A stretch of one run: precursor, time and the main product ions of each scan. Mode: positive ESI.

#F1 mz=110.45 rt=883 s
51.0211 4
55.0535 10
55.0566 3
58.0642 100
59.0719 28
62.9286 26
64.9253 6
65.0362 7
65.0385 7
66.0306 3
66.0340 4
67.0520 7
69.0449 4
69.0683 2
77.0371 8
79.0536 8
80.9722 11
86.0961 3
91.0527 5
93.0419 7
93.0460 7
103.9551 3

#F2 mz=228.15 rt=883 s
55.0514 72
55.0535 94
57.0684 70
57.0705 47
58.0632 48
77.0371 92
79.0511 51
81.0670 52
91.0527 93
91.0554 57
93.0663 78
93.0690 100
105.0299 44
105.0328 72
105.0658 49
105.0687 48
107.0464 45
111.0438 63
119.0822 43
121.0990 51
215.1240 45
224.1275 41

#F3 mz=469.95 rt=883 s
113.0573 13
149.0246 11
164.9191 29
180.8931 14
441.2933 10
443.2034 31
444.2058 12
448.2685 15
449.2706 8
451.2098 100
452.2182 22
453.2308 10
455.3043 10
455.3163 9
456.3203 8
459.1826 62
460.1818 13
461.1671 10
461.1822 11

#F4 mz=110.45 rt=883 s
51.0201 3
51.0231 3
55.0535 13
58.0642 100
59.0719 25
62.9275 31
64.9253 8
65.0374 7
65.0408 3
66.0340 4
67.0543 7
69.0438 4
69.0461 3
77.0359 9
79.0523 9
80.0477 3
80.9697 8
80.9735 10
81.0695 3
91.0513 5
93.0433 11
103.9522 3

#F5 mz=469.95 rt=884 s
142.9392 7
164.9227 29
180.8950 12
306.8493 9
441.2963 8
441.7948 7
443.2063 72
444.2058 20
445.2182 9
448.2625 13
448.2774 8
449.2825 7
451.2128 76
452.2093 35
453.2099 8
455.3043 11
459.1796 100
460.1848 16
461.1731 14
465.3004 10

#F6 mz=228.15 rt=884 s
55.0535 91
57.0683 69
58.0631 44
67.0532 56
77.0346 60
77.0371 93
79.0510 47
79.0535 63
81.0670 53
81.0695 48
91.0526 90
93.0663 100
93.0703 100
95.0827 48
105.0313 70
105.0672 64
107.0464 49
111.0438 41
155.0706 41
195.1130 52
195.1169 49
215.1239 37

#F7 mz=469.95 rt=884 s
142.9341 8
164.9191 18
306.8566 5
371.1643 5
441.2990 7
443.2091 63
444.2027 15
444.2145 13
445.2151 7
448.2564 7
451.2126 48
451.2335 12
452.2121 13
453.2127 7
455.3161 6
459.1794 100
460.1877 22
461.1820 17
462.1804 5
465.3093 8

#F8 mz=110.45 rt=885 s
51.0231 4
55.0514 7
55.0535 8
55.0566 4
57.0683 3
58.0642 100
59.0708 24
59.0730 24
62.9275 28
64.9264 9
65.0373 6
65.0396 7
67.0520 10
69.0437 4
70.0647 4
77.0383 9
79.0523 6
80.9722 10
91.0526 5
91.0553 4
93.0432 9
93.0473 6

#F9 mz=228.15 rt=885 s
55.0535 100
57.0673 69
57.0694 60
58.0631 51
67.0543 48
77.0383 91
79.0535 84
83.0482 59
91.0526 86
93.0649 68
93.0690 75
105.0313 78
105.0672 49
105.0701 48
107.0478 58
111.0408 52
119.0837 53
121.0603 53
121.0634 65
135.0455 55
195.1111 55
195.1150 71

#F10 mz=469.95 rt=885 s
113.0603 4
142.9325 6
149.0228 4
164.9173 9
371.1643 4
441.2961 4
443.2061 74
444.2056 13
445.1973 5
448.2712 5
451.2066 33
452.2061 10
455.3071 4
459.1794 100
459.2125 4
460.1847 16
461.1760 15
465.3002 10
465.3123 10
466.3061 5

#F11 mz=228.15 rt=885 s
55.0535 81
57.0673 56
77.0359 72
77.0383 75
79.0511 47
79.0561 38
81.0683 54
91.0513 95
93.0676 100
95.0841 37
105.0313 64
105.0342 46
107.0479 44
107.0508 42
121.0619 43
121.0975 40
155.0689 39
165.0508 49
195.1072 38
195.1111 50
195.1151 65
195.1190 37

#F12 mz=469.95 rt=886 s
142.9359 5
164.9191 4
306.8542 2
343.1826 2
363.2530 2
441.2933 2
443.2063 60
443.2329 2
444.2028 10
444.2146 9
445.2034 4
448.2714 2
451.2097 15
452.2152 4
453.2278 2
459.1525 3
459.1795 100
460.1818 16
461.1731 11
462.1805 3
465.3064 6
466.3123 2

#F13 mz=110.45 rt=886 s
51.0211 4
55.0535 11
57.0694 3
58.0642 100
59.0719 30
62.9275 38
62.9598 3
64.9253 8
65.0374 9
66.0306 4
67.0532 10
67.0555 6
69.0414 3
69.0449 4
69.0694 3
77.0371 8
79.0523 8
80.9735 9
91.0527 5
91.0567 3
93.0419 11
103.9522 5

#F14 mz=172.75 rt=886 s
55.0525 75
57.0684 27
58.0621 15
62.9275 33
64.9242 18
64.9265 26
65.0374 20
67.0532 100
70.0635 34
77.0371 18
79.0523 26
81.0683 22
88.0729 17
91.0500 22
91.0527 37
95.0828 18
105.0673 17
107.0464 35
107.0508 22
109.0997 26
135.0423 32
149.0211 15

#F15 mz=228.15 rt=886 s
55.0514 71
57.0684 50
57.0705 43
77.0346 47
77.0383 100
79.0523 55
81.0695 42
83.0482 33
91.0513 85
93.0663 85
93.0690 82
95.0828 46
105.0313 45
105.0687 54
107.0450 58
111.0409 37
119.0837 36
120.0570 35
155.0707 35
165.0489 37
195.1111 82
195.1151 71

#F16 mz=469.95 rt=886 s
142.9359 5
164.9173 3
343.1878 2
363.2450 2
441.2992 2
443.2092 67
444.2117 10
445.2093 4
451.2068 7
452.2152 2
459.1826 100
460.1818 15
461.1761 9
462.1866 2
465.3124 5
466.3123 2

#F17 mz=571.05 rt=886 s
164.9137 16
164.9191 21
164.9263 15
164.9299 15
180.8913 15
180.8969 12
371.1698 10
535.1834 15
535.1899 21
535.2061 30
535.2289 100
535.2581 19
536.1906 12
536.1971 13
536.2166 20
536.2296 31
536.2361 32
536.2459 27
536.2556 12
537.2411 13
539.2701 12
555.2397 10

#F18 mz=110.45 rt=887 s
51.0211 4
55.0535 12
58.0642 100
59.0719 32
62.9275 23
62.9342 3
62.9620 3
64.9253 6
65.0373 8
66.0306 4
66.0329 4
67.0520 9
67.0543 7
69.0683 4
70.0635 3
77.0358 8
77.0408 6
79.0523 6
80.9710 11
91.0540 5
93.0433 12
103.9536 3

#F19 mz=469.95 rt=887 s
142.9375 5
164.9191 2
343.1878 2
363.2503 1
443.1826 2
443.2092 67
444.2086 12
444.2353 1
445.2033 4
451.2126 4
452.2092 1
459.1794 100
459.2126 1
460.1847 16
461.1790 11
462.1835 2
465.3063 5
466.3091 1
466.3273 2

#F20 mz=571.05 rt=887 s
164.9209 25
180.8912 8
180.8950 7
306.8493 8
441.8065 7
531.2578 8
535.1833 14
535.2191 54
535.2320 100
535.2515 31
535.2645 7
536.1970 7
536.2036 12
536.2166 15
536.2328 40
536.2426 33
536.2523 13
537.2377 11
537.2443 10
546.2230 8
546.2328 8
547.2307 9

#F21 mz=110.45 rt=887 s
51.0211 3
51.0231 3
55.0525 11
58.0642 100
59.0719 29
62.9275 25
62.9609 3
64.9276 6
65.0373 7
66.0329 5
67.0509 8
67.0555 6
69.0414 4
69.0438 3
77.0371 8
79.0523 5
80.0477 3
80.9722 12
86.0948 3
91.0527 4
93.0419 9
103.9536 3

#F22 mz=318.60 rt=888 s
98.9779 14
98.9821 26
98.9849 15
131.0815 12
145.0634 11
147.0773 11
154.1194 11
154.1246 13
161.0908 13
171.0780 21
187.1121 100
188.1100 12
188.1139 14
188.1177 11
199.1100 19
213.1190 10
213.1231 10
227.1365 11
312.3550 12
315.1898 23
315.1948 21
315.2022 16

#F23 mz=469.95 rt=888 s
142.9392 5
158.9103 1
164.9191 2
343.1956 2
363.2503 1
443.2062 62
444.2086 10
445.1944 2
445.2122 3
451.2067 3
451.2216 2
459.1825 100
460.1877 12
461.1790 9
462.1805 2
465.3093 4
466.3061 2

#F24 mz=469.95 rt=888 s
142.9375 5
164.9209 2
343.1904 2
363.2503 2
443.2062 69
444.2175 10
445.2092 4
451.2096 3
459.1824 100
460.1847 14
461.1820 10
462.1865 2
465.3063 6
466.3213 2

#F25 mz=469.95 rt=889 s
142.9358 5
164.9227 2
343.1878 3
363.2503 2
441.3020 1
443.2062 73
443.2328 2
444.2145 10
445.2092 4
448.2802 1
451.2037 2
457.7577 1
459.1794 100
460.1847 15
461.1790 11
462.1774 2
463.1708 1
465.3063 5
466.3182 2

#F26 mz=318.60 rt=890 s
98.9806 17
98.9848 23
117.0701 11
135.0405 12
145.0633 11
154.1210 11
161.0942 16
171.0778 14
186.9065 14
187.1062 80
187.1100 100
188.1099 12
188.1137 26
199.1078 13
199.1118 13
213.1229 13
215.0270 12
312.3572 19
314.2830 11
315.1845 15
315.1970 33
315.2044 18

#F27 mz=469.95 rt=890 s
142.9391 5
164.9153 3
343.1927 1
363.2473 1
443.2058 70
444.2083 11
445.2059 4
445.2177 3
451.2152 1
459.1790 100
460.1843 14
460.2114 2
461.1515 1
461.1816 10
462.1770 2
465.3089 5
466.3057 1
466.3209 1

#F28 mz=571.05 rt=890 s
164.9117 23
164.9189 72
164.9243 41
164.9352 14
371.1667 18
441.7943 14
515.2628 14
533.2782 14
535.1958 18
535.2056 26
535.2120 46
535.2250 82
535.2380 100
535.2575 21
536.2291 30
536.2453 25
536.2551 14
537.2210 14
545.3304 14
546.2421 15
547.2302 15
547.2368 17

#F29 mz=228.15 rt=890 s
55.0535 77
57.0672 43
57.0704 46
58.0642 58
67.0531 54
77.0370 63
79.0522 68
79.0547 53
91.0526 78
93.0662 88
93.0689 84
93.0716 63
95.0840 50
105.0672 48
107.0478 49
119.0821 52
120.0553 42
121.0618 41
195.1109 98
195.1148 100
195.1207 44
215.1217 45

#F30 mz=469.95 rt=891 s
142.9357 6
164.9225 3
343.1901 2
363.2473 1
441.2899 1
443.2058 75
443.2324 3
444.2171 10
445.2000 6
446.2106 1
448.2769 1
449.2731 1
451.2152 1
459.1490 1
459.1820 100
460.1783 14
461.1786 10
462.1861 3
465.3089 6
466.3148 1

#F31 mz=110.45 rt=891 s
51.0220 4
55.0524 14
57.0693 3
58.0641 100
59.0686 9
59.0718 27
62.9274 34
64.9264 8
65.0373 10
66.0316 5
67.0531 9
69.0425 5
69.0448 5
69.0682 4
69.0705 4
77.0370 10
79.0534 8
80.9709 14
80.9734 12
91.0525 5
91.0552 5
93.0431 11

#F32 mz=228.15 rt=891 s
55.0545 93
57.0672 62
67.0531 54
77.0370 100
79.0497 52
79.0522 82
81.0694 56
91.0499 64
91.0539 74
93.0702 99
95.0826 41
95.0867 46
105.0700 51
111.0422 39
119.0851 49
120.0552 42
121.0633 42
133.1030 40
165.0559 52
195.1108 81
195.1148 80
215.1277 47

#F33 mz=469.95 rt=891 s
142.9373 5
158.9101 2
164.9207 3
164.9279 2
343.1847 1
363.2418 2
441.3044 1
441.8000 1
443.1790 1
443.2056 66
444.2110 11
445.2027 4
451.2061 1
459.1788 100
460.1811 16
461.1844 10
462.1798 2
463.1823 1
465.3026 3
466.3116 2

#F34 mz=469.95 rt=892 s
142.9373 4
164.9207 8
180.8929 1
343.1873 2
363.2498 2
441.3073 2
443.2086 65
444.2140 13
445.1998 4
448.2618 2
451.2031 3
455.3155 2
459.1819 100
460.1901 18
461.1754 13
462.1798 3
465.3026 5
466.3116 2

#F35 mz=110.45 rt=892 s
51.0211 5
55.0535 13
58.0642 100
59.0719 26
62.9275 31
62.9331 4
62.9609 3
64.9253 8
65.0374 10
66.0306 4
66.0329 4
66.0351 4
67.0532 10
77.0346 6
77.0371 12
77.0420 4
79.0535 8
80.9710 10
80.9748 10
91.0540 7
93.0433 10
103.9550 4

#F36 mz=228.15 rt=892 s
55.0525 98
57.0684 71
58.0653 49
67.0532 45
69.0683 44
71.0824 45
77.0383 79
79.0535 69
81.0708 41
91.0527 84
93.0663 100
93.0717 61
95.0841 48
105.0658 46
107.0464 42
107.0493 43
121.0604 46
133.0983 44
155.0689 50
195.1072 42
195.1111 46
195.1170 50

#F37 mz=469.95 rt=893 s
142.9342 6
164.9209 10
180.8893 3
363.2476 2
441.3021 3
443.2062 64
444.2146 12
445.2033 4
445.2477 2
451.2097 5
455.3102 2
456.3142 3
459.1765 100
460.1787 18
461.1821 13
462.1744 3
462.1925 2
465.3184 4

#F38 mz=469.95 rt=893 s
142.9375 9
164.9173 12
180.8950 4
441.2991 4
443.2062 76
444.2057 17
445.1944 5
445.2063 6
448.2683 5
451.2037 5
459.1765 100
459.2035 12
460.1908 19
461.1760 11
462.1714 4
465.2912 4
465.3154 5

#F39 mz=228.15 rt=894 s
55.0525 88
55.0556 70
57.0694 69
58.0631 51
67.0543 50
69.0683 51
77.0371 86
79.0523 71
79.0548 57
81.0670 42
91.0527 54
91.0553 43
93.0676 100
93.0717 47
95.0814 50
95.0841 49
107.0464 43
107.0493 61
111.0438 47
121.0619 44
155.0706 43
165.0543 45

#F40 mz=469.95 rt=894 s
142.9359 6
164.9191 18
180.8912 5
184.8893 4
186.9105 4
275.1526 4
306.8517 3
441.2962 8
443.2033 55
444.2027 10
445.1885 6
445.2181 4
448.2683 5
449.2794 3
451.1948 4
451.2127 4
455.3102 3
459.1795 100
460.1877 17
460.2028 6
461.1730 11
465.2942 4

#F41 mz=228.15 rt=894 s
55.0535 100
57.0673 63
57.0694 81
58.0631 60
67.0555 44
77.0383 77
79.0510 64
81.0670 58
81.0695 58
91.0527 96
91.0567 48
93.0690 91
95.0814 54
105.0701 71
107.0450 50
107.0479 45
107.0508 44
119.0485 43
121.0635 63
121.0990 43
165.0543 59
215.1219 44

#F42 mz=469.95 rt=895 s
142.9342 9
164.9191 24
180.8912 6
275.1549 5
339.1506 6
441.2991 6
443.2092 52
444.2116 15
445.2063 6
448.2683 9
451.2007 6
453.2188 5
455.3192 8
459.1735 100
460.1787 20
461.1760 17
462.1714 6
465.3184 5

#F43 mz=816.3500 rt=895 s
164.9137 14
221.0863 14
281.0496 14
339.1480 16
339.1609 18
355.0643 21
356.0623 15
371.1536 14
429.0875 15
430.0884 15
612.6644 14
687.3386 14
699.2294 14
699.2590 16
739.5165 14
793.2473 100
793.2868 35
794.2479 44
794.2676 38
795.2412 15
809.2370 41
810.2237 21

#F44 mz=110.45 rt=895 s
51.0211 5
51.0241 4
55.0535 15
58.0642 100
59.0719 25
62.9286 26
64.9253 7
65.0373 9
66.0351 4
67.0532 13
69.0438 3
69.0683 4
77.0371 16
77.0395 10
79.0535 8
80.9710 12
91.0527 7
93.0419 9
93.0460 6
95.0855 4
98.9821 3
103.9536 3

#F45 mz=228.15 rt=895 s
55.0514 64
55.0535 100
57.0662 70
57.0683 82
58.0642 42
67.0520 65
77.0371 73
77.0408 45
79.0510 49
79.0535 66
81.0683 48
91.0513 54
91.0540 69
93.0690 94
105.0687 43
105.0716 54
107.0478 49
111.0423 43
119.0470 34
119.0837 45
155.0671 41
224.1274 41

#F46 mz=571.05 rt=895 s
164.9173 17
164.9227 14
164.9317 6
180.8912 7
180.8988 6
306.8468 6
306.8517 9
339.1506 6
339.1557 8
371.1643 7
535.2028 15
535.2092 17
535.2320 100
535.2482 36
535.2547 19
536.2295 38
536.2457 25
536.2620 7
537.2182 8
537.2247 8
537.2344 11
537.2507 6

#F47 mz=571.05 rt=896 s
164.9191 11
164.9281 9
284.8537 6
306.8591 5
339.1557 5
339.1583 5
481.0904 5
535.2255 100
535.2352 99
535.2547 27
536.2165 10
536.2295 39
536.2360 32
536.2425 27
536.2523 17
536.2587 11
537.2247 5
537.2344 8
537.2410 10
537.2540 5
551.1982 6
551.2114 5

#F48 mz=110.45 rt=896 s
51.0221 5
53.0381 3
55.0535 13
58.0642 100
59.0719 31
62.9275 32
64.9253 7
64.9276 6
65.0351 5
65.0374 8
66.0329 4
67.0520 11
69.0426 5
69.0671 3
69.0694 4
77.0371 13
77.0408 6
79.0535 8
80.9722 11
91.0527 5
93.0446 9
103.9550 4

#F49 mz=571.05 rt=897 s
164.9191 10
164.9281 3
306.8542 4
339.1532 4
339.1584 5
339.1635 5
441.8035 3
535.2093 11
535.2321 100
536.2231 17
536.2328 30
536.2426 22
536.2556 9
536.2686 4
537.2280 6
537.2345 5
537.2443 5
537.2508 6
537.2606 4
551.2048 4
553.3162 4
555.3125 4

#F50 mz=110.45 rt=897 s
51.0211 4
51.0231 4
55.0535 13
55.0556 6
58.0642 100
59.0719 25
62.9275 25
64.9265 6
65.0374 8
66.0317 5
66.0340 5
67.0532 9
69.0683 5
77.0371 10
79.0523 8
79.0548 6
80.9735 10
81.0683 3
91.0527 7
91.0553 7
93.0419 10
93.0446 9

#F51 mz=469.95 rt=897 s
142.9409 9
164.9173 49
180.8931 19
184.8874 11
306.8591 9
322.8295 10
339.1454 9
339.1661 9
441.2903 12
443.2033 68
444.1968 14
444.2146 17
448.2565 9
448.2743 11
449.2765 10
451.2156 13
455.3102 21
459.1855 100
460.1877 24
461.1790 31
461.1911 16
462.1895 10

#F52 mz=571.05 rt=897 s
164.9209 10
180.8950 4
284.8632 3
306.8517 4
328.8426 3
339.1558 5
339.1687 3
371.1671 3
430.7932 3
441.7947 3
480.7272 3
481.0905 3
525.2726 3
531.2448 3
534.2809 4
535.2321 100
535.2613 6
536.2426 27
537.2313 6
539.2798 4
551.1982 5
555.3058 3

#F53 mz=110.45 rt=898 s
51.0210 4
53.0380 3
55.0524 13
58.0642 100
59.0665 4
59.0719 23
62.9286 22
62.9609 3
64.9253 5
65.0373 6
66.0328 4
67.0531 10
69.0425 3
69.0449 3
69.0694 3
70.0646 3
77.0370 10
79.0535 7
80.9709 10
80.9734 7
91.0539 6
93.0432 9

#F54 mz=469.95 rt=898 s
164.9154 63
164.9334 12
180.8873 12
186.9123 10
306.8638 12
339.1581 11
367.8073 10
441.3047 16
441.8091 13
443.2059 60
444.1994 15
445.2178 11
448.2650 19
451.2123 11
455.3188 16
457.2950 10
457.3310 10
459.1761 100
460.1693 21
460.1904 29
461.1847 22

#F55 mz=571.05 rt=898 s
164.9190 11
164.9226 12
164.9280 5
180.8892 4
180.8930 5
306.8466 5
306.8564 4
339.1555 5
535.2056 10
535.2154 35
535.2316 100
535.2673 9
535.2771 4
536.2259 24
536.2324 32
536.2421 24
536.2649 5
537.2243 6
537.2341 7
537.2438 4
551.1945 4
551.2044 5

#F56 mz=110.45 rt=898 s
51.0210 4
51.0230 3
55.0524 12
58.0642 100
59.0719 23
62.9275 26
62.9598 3
64.9253 7
64.9275 5
65.0373 8
66.0328 5
67.0531 10
69.0437 4
69.0682 3
77.0370 8
79.0522 7
80.9722 9
81.0657 3
91.0512 5
91.0539 4
93.0432 9
103.9550 3

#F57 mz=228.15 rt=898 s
55.0535 73
57.0694 76
67.0520 51
69.0682 43
77.0370 83
79.0535 95
79.0572 46
81.0669 61
81.0707 51
91.0526 72
93.0689 100
95.0854 48
105.0701 48
107.0463 60
111.0408 51
111.0437 42
119.0836 44
121.0618 45
155.0705 44
165.0542 46
215.1217 50
224.1273 54

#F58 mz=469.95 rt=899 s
142.9357 15
164.9190 41
164.9298 13
180.8911 14
322.8342 10
367.7938 10
441.2929 19
443.2029 57
444.2113 21
448.2769 14
449.2642 11
451.1944 13
451.2123 14
455.3038 11
459.1791 100
459.3506 17
460.1844 21
461.1757 12
461.1938 11

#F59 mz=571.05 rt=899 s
133.0820 5
133.0852 5
164.9208 13
164.9244 7
164.9280 5
180.8911 5
306.8466 5
306.8515 5
515.2565 6
535.1959 6
535.2186 60
535.2349 100
535.2511 27
535.2641 19
536.2389 37
536.2487 14
536.2584 9
536.2649 5
537.2308 8
537.2374 7
537.2536 6
551.1978 5

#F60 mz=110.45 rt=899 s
51.0221 7
55.0525 13
58.0642 100
59.0666 4
59.0720 29
62.9286 28
62.9621 3
64.9242 7
64.9265 6
65.0351 5
65.0374 9
66.0329 6
67.0521 10
69.0426 5
69.0450 3
77.0371 9
79.0523 10
80.9697 8
80.9723 15
91.0527 6
93.0419 10
103.9494 3

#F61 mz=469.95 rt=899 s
142.9359 17
164.9174 55
180.8913 18
186.9068 11
306.8470 12
322.8346 10
328.8427 11
441.2610 11
441.3052 19
443.2005 66
443.2389 13
444.2148 16
445.2006 12
448.2685 17
451.1979 16
455.3014 19
455.3253 14
459.1797 100
459.3542 15
460.1819 40
461.1732 21

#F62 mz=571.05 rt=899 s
164.9138 8
164.9210 18
164.9264 9
180.8913 6
306.8543 7
441.7978 7
441.8067 10
529.3539 6
531.2547 6
535.1998 8
535.2322 100
535.2388 83
535.2680 7
536.2200 20
536.2330 28
536.2428 19
536.2526 15
537.2217 6
537.2282 8
537.2412 9
537.2803 6
547.2342 6

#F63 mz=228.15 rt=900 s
55.0525 97
57.0694 85
58.0642 59
67.0555 46
69.0695 61
77.0371 93
77.0396 70
77.0420 42
79.0536 52
91.0514 79
93.0650 64
93.0690 100
95.0869 49
98.9863 38
105.0644 45
107.0450 37
107.0494 50
119.0822 51
120.0539 54
121.0620 56
155.0707 50
165.0508 37

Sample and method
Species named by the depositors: Water
Preparation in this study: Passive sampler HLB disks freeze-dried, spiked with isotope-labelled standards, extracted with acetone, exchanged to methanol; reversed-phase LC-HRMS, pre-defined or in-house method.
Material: drinking water passive sampler extract
Method: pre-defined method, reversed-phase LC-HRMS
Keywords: Network
Repository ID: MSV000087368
